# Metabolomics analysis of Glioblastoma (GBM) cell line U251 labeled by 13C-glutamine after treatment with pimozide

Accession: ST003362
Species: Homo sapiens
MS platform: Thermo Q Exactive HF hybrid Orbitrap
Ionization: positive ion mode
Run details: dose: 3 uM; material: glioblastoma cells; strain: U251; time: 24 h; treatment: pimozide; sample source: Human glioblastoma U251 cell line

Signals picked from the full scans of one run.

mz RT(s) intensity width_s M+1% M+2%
173.078 92 3.8e5 5 - -
119.080 92 3.5e5 3 - -
154.058 92 3.3e5 2 - -
82.537 92 1.2e6 3 - -
96.922 92 4.7e5 5 - -
208.001 92 3.3e5 1 - -
157.060 92 2.4e5 4 - -
357.249 93 8.1e5 4 - -
310.113 93 6.7e5 4 12 -
137.071 93 6.3e5 6 - -
362.014 93 4.7e5 1 - -
148.096 93 4.2e5 2 - -
234.025 93 2.8e5 5 - -
383.996 93 2.0e5 1 - -
647.107 93 1.9e5 1 - -
148.003 93 1.8e5 1 - -
368.022 93 1.3e6 2 12 -
259.113 93 2.6e5 4 - -
104.992 93 2.2e5 5 - -
165.051 93 2.1e5 2 - -
425.980 93 2.0e5 1 - -
551.967 93 1.7e5 1 - -
276.155 93 4.7e5 1 - -
440.096 93 3.4e5 1 - -
147.113 93 3.2e5 6 - -
179.630 93 2.5e5 4 - -
91.542 93 1.9e5 2 - -
83.037 93 1.6e5 2 - -
217.118 93 6.4e5 1 - -
350.011 93 4.2e5 1 - -
83.536 93 2.0e5 3 - -
144.102 93 1.8e5 2 - -
173.071 93 5.0e5 2 - -
246.108 93 2.3e5 1 - -
288.228 93 1.9e5 2 - -
185.117 93 2.2e5 3 - -
234.998 94 3.6e5 1 - -
80.049 94 2.2e5 1 - -
503.937 94 1.9e5 1 - -
108.055 94 5.5e5 1 - -
